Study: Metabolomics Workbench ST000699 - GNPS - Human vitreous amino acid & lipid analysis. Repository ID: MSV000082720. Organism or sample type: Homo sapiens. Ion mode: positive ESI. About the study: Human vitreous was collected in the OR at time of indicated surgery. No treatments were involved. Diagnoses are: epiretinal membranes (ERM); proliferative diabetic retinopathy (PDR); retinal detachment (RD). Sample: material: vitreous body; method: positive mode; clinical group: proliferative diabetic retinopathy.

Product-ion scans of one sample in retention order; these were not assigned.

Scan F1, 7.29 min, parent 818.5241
445.206;42,488.243;29,715.460;173,758.502;999,776.514;133,818.524;382

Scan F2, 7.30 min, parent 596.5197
57.073;47,165.127;30,221.123;36,249.187;65,277.179;174,328.263;35,463.416;127,519.479;999,529.471;72,537.390;52,547.476;683,561.489;42,579.494;647,596.526;751

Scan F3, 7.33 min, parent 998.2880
281.053;82,299.064;17,341.020;73,355.072;194,359.028;18,371.104;170,429.091;187,445.123;137,503.109;51,503.132;19,519.128;17,963.231;22,963.253;57,998.284;999

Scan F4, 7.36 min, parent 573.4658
59.064;415,155.143;57,253.989;34,327.255;42,328.260;62,355.286;232,356.285;324,383.316;467,384.320;999,411.348;130,412.353;471,440.382;51,470.378;32,471.189;32

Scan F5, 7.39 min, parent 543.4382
161.094;55,215.083;999,217.158;63,273.218;640,355.290;162,413.255;87,480.948;377,508.329;517,508.357;97,526.339;99,526.396;395

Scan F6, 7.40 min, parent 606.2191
215.143;140,223.052;377,224.055;175,271.206;282,272.209;343,279.115;999,280.118;775,297.125;153,298.128;122,335.177;552,336.181;658,343.087;128,494.193;159,550.255;247

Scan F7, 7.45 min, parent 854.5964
203.143;25,219.174;999,233.193;36,391.281;23,616.358;42,728.484;20,784.530;281,794.443;21,798.549;218,798.634;21,854.607;325

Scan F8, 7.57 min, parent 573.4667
59.063;245,127.110;9,155.142;13,182.199;8,328.254;14,355.286;42,356.286;64,383.316;117,384.320;300,411.349;43,412.350;110,440.390;10,538.486;48,573.471;999

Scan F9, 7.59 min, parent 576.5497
59.066;103,88.114;45,102.132;29,133.090;39,195.118;87,195.126;134,257.287;23,377.335;37,413.260;19,479.396;42,496.421;85,559.386;90,559.508;102,576.548;999

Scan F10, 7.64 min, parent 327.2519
57.074;99,77.038;92,127.116;132,137.021;28,152.061;92,153.069;85,168.049;53,174.992;32,215.034;36,224.974;49,228.096;61,251.046;128,266.984;40,327.250;999

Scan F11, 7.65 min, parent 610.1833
73.049;28,221.086;57,266.994;93,281.052;62,313.274;18,326.966;25,355.070;444,371.104;49,400.983;165,415.040;70,575.496;41,610.186;999

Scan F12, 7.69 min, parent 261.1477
56.970;140,98.977;999,99.980;100,140.000;134,140.018;73,141.006;287,158.011;117,158.997;191,159.033;117,160.006;231,160.017;52,160.035;104,200.022;117,200.058;58
